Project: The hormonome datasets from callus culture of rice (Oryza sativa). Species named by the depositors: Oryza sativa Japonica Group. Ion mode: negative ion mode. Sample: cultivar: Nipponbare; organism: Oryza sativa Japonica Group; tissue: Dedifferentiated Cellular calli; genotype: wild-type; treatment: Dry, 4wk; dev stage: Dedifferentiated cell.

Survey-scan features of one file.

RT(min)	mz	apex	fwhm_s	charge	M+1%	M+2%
6.08	289.039	5.9e3	7	-	-	-
6.09	289.051	1.9e4	7	-	-	-
6.16	289.166	9.2e6	5	-	-	-
6.16	291.171	1.8e5	4	-	-	-
6.16	291.181	1.3e5	5	-	-	-
6.19	289.149	8.7e4	8	-	-	-
6.31	291.164	2.2e5	6	-	-	-
6.31	291.063	2.9e4	8	-	-	-
6.33	289.113	8.7e5	6	-	-	-
6.33	291.117	1.0e4	5	-	-	-
6.38	289.202	1.6e3	2	-	-	-
6.39	291.181	1.4e5	6	-	-	-
6.40	289.140	1.1e4	9	-	-	-
6.41	291.145	4.1e5	9	-	-	-
6.44	289.012	3.9e3	14	-	-	-
6.44	291.091	1.9e6	6	-	-	-
6.44	291.108	4.0e5	8	-	-	-
6.46	289.166	2.9e6	16	-	-	-
6.47	291.171	5.1e4	16	-	-	-
6.52	289.105	4.0e4	6	-	-	-
6.54	290.988	1.4e3	4	-	-	-
6.55	291.046	8.3e3	15	-	-	-
6.55	289.051	1.1e5	10	-	-	-
6.56	291.160	1.6e3	4	-	-	-
6.58	291.161	1.4e3	2	-	-	-
6.65	289.061	1.4e4	4	-	-	-
6.65	289.039	7.2e3	11	-	-	-
6.68	289.130	1.3e6	6	-	-	-
6.68	291.135	2.2e4	15	-	-	-
6.69	291.055	3.1e4	6	-	-	-
6.70	291.099	1.3e5	5	-	-	-
6.71	291.063	1.8e4	5	-	-	-
6.71	289.062	5.6e3	2	-	-	-
6.74	289.179	2.7e3	6	-	-	-
6.75	291.181	1.9e5	7	-	-	-
6.82	291.117	5.8e3	7	-	-	-
6.84	289.113	4.9e5	6	-	-	-
6.84	291.096	3.7e5	6	-	-	-
6.88	289.083	2.6e6	5	-	-	-
6.91	291.055	9.0e4	6	-	-	-
6.91	289.104	6.1e4	5	-	-	-
6.93	291.145	3.7e5	9	-	-	-
6.94	289.142	6.4e3	17	-	-	-
6.95	290.988	1.8e3	5	-	-	-
6.96	291.012	8.3e3	7	-	-	-
7.01	291.181	1.8e5	6	-	-	-
7.02	289.076	3.0e5	8	-	-	-
7.03	291.081	4.1e3	4	-	-	-
7.06	289.122	7.2e3	3	-	-	-
7.07	290.988	1.7e3	2	-	-	-
7.15	291.091	3.6e5	8	-	-	-
7.16	289.084	3.6e5	6	-	-	-
7.18	291.055	1.6e5	6	-	-	-
7.19	291.046	2.1e4	6	-	-	-
7.20	291.065	8.6e3	17	-	-	-
7.24	291.171	9.2e4	5	-	-	-
7.24	289.166	5.1e6	5	-	-	-
7.26	291.099	6.4e4	19	-	-	-
7.28	289.062	3.4e4	26	-	-	-
7.32	290.988	1.6e3	6	-	-	-
7.35	289.094	1.5e5	8	-	-	-
7.38	289.144	5.6e3	5	-	-	-
7.40	291.009	1.4e3	2	-	-	-
7.42	289.130	2.3e6	9	-	-	-
7.43	291.136	1.0e5	7	-	-	-
7.45	289.012	5.0e3	3	-	-	-
7.45	289.049	4.1e3	4	-	-	-
7.46	291.145	8.8e5	5	-	-	-
7.48	291.091	3.8e5	6	-	-	-
7.49	289.157	1.8e4	2	-	-	-
7.53	137.052	4.6e3	3	-	-	-
7.55	137.097	1.8e3	3	-	-	-
7.55	141.092	1.3e4	27	-	-	-
7.57	137.061	4.9e3	11	-	-	-
7.57	141.017	2.5e4	30	-	-	-
7.58	137.004	9.2e2	5	-	-	-
7.59	137.036	3.5e3	6	-	-	-
7.61	141.050	2.4e3	6	-	-	-
7.62	137.020	5.6e3	7	-	-	-
7.63	136.992	5.3e3	10	-	-	-
7.65	141.046	4.4e2	2	-	-	-
7.66	137.100	2.3e3	7	-	-	-
7.67	137.093	5.7e2	3	-	-	-
7.70	141.050	3.8e3	6	-	-	-
7.71	137.020	3.3e3	4	-	-	-
7.73	141.019	2.1e4	62	-	-	-
7.75	137.072	9.4e2	8	-	-	-
7.77	140.986	2.6e4	17	-	-	-
7.77	136.999	1.2e3	5	-	-	-
7.77	137.029	7.5e2	3	-	-	-
7.78	141.050	5.5e3	5	-	-	-
7.80	137.024	1.7e5	17	-	-	-
7.81	140.986	2.8e4	6	-	-	-
7.83	137.030	1.2e3	3	-	-	-
7.85	137.020	1.8e3	9	-	-	-
7.85	137.044	1.6e3	11	-	-	-
7.87	141.031	3.3e3	29	-	-	-
7.88	136.992	3.0e3	6	-	-	-
7.88	137.097	2.2e3	21	-	-	-
7.89	140.983	1.3e3	38	-	-	-
7.90	137.036	3.2e3	20	-	-	-
7.90	136.999	9.6e2	8	-	-	-
7.91	141.056	7.7e4	11	-	-	-
7.91	140.986	2.5e4	7	-	-	-
7.94	141.067	7.8e2	4	-	-	-
7.95	136.992	2.8e3	22	-	-	-
7.96	137.061	1.1e4	5	-	-	-
7.99	141.050	2.0e5	7	-	-	-
7.99	137.061	1.4e4	4	-	-	-
8.13	141.002	4.8e2	3	-	-	-
8.20	141.002	5.0e2	3	-	-	-
8.24	137.061	3.2e3	5	-	-	-
8.25	141.092	1.6e4	17	-	-	-
8.26	137.044	1.1e3	9	-	-	-
8.28	137.097	6.8e3	9	-	-	-
8.30	137.072	7.2e2	4	-	-	-
8.33	137.020	1.3e3	3	-	-	-
8.35	141.056	2.8e4	11	-	-	-
8.37	136.992	3.9e3	12	-	-	-
8.39	137.036	2.8e3	12	-	-	-
8.39	141.031	2.9e3	25	-	-	-
8.39	136.999	8.8e2	8	-	-	-
8.40	141.046	4.8e2	3	-	-	-
8.40	140.995	4.7e2	3	-	-	-
8.42	137.044	1.3e3	2	-	-	-
8.42	137.052	6.8e2	4	-	-	-
8.43	137.050	1.2e3	6	-	-	-
8.48	140.994	6.3e2	2	-	-	-
8.52	137.061	3.1e3	6	-	-	-
8.53	137.097	5.3e3	8	-	-	-
8.53	141.002	1.6e3	6	-	-	-
8.57	136.992	2.5e3	10	-	-	-
8.59	137.061	3.8e3	9	-	-	-
8.59	137.036	2.5e3	3	-	-	-
8.60	141.019	2.0e4	9	-	-	-
8.60	141.038	1.5e4	6	-	-	-
8.62	141.092	1.5e4	9	-	-	-
8.62	140.986	2.4e4	10	-	-	-
8.64	137.097	3.0e3	5	-	-	-
8.64	137.044	1.2e3	15	-	-	-
8.64	141.017	1.7e4	8	-	-	-
8.64	141.056	1.5e4	12	-	-	-
8.67	137.036	2.5e3	4	-	-	-
8.74	349.151	7.3e5	11	-	-	-
8.75	347.136	2.8e5	7	-	-	-
8.75	347.208	4.6e4	29	-	-	-
8.78	346.984	1.9e3	6	-	-	-
8.80	349.187	1.2e7	5	-	-	-
8.82	347.089	3.6e5	6	-	-	-
8.85	347.146	9.3e3	4	-	-	-
8.91	347.172	1.1e6	11	-	-	-
8.93	349.205	7.1e3	2	-	-	-
8.97	347.056	2.7e3	5	-	-	-
8.98	347.099	1.3e4	14	-	-	-
9.02	349.187	2.0e6	6	-	-	-
9.02	349.142	7.9e5	5	-	-	-
9.03	347.155	3.3e4	14	-	-	-
9.03	349.163	9.2e5	5	-	-	-
9.05	349.151	5.1e5	8	-	-	-
9.16	347.164	1.4e4	4	-	-	-
9.17	347.244	2.3e3	6	-	-	-
9.20	347.191	2.7e4	6	-	-	-
9.20	347.081	6.4e3	9	-	-	-
9.20	349.097	4.3e4	17	-	-	-
9.30	349.159	3.0e3	3	-	-	-
9.31	347.144	6.3e3	5	-	-	-
9.32	349.205	3.1e3	6	-	-	-
9.35	349.162	3.5e3	4	-	-	-
9.36	349.133	2.7e4	23	-	-	-
9.37	347.126	5.8e5	11	-	-	-
9.39	349.178	2.1e4	11	-	-	-
9.40	347.135	2.4e5	8	-	-	-
9.43	349.187	3.2e5	7	-	-	-
9.44	347.207	4.3e4	11	-	-	-
9.44	349.115	4.0e4	8	-	-	-
9.46	349.089	1.5e4	5	-	-	-
9.48	346.995	7.6e4	48	-	-	-
9.48	349.204	8.5e3	4	-	-	-
9.48	349.164	4.1e3	3	-	-	-
9.53	179.014	1.1e4	3	-	-	-
9.53	174.078	1.5e3	7	-	-	-
9.55	179.083	7.9e3	10	-	-	-
9.57	174.093	8.1e2	3	-	-	-
9.60	178.999	4.8e3	36	-	-	-
9.62	179.088	1.0e4	8	-	-	-
9.64	174.049	1.3e3	12	-	-	-
9.70	179.119	3.0e4	6	-	-	-
9.71	174.122	9.8e2	9	-	-	-
9.76	179.046	2.3e3	11	-	-	-
9.81	179.002	1.8e3	7	-	-	-
9.88	174.122	3.9e3	7	-	-	-
9.90	174.078	1.0e3	2	-	-	-
9.93	179.056	6.8e3	119	-	-	-
9.94	174.096	9.6e2	4	-	-	-
9.97	174.078	9.2e2	3	-	-	-
10.02	179.014	1.1e4	53	-	-	-
10.02	178.978	9.6e3	48	-	-	-
10.07	174.078	9.6e2	4	-	-	-
10.09	174.102	1.8e3	5	-	-	-
10.09	179.048	1.3e5	8	-	-	-
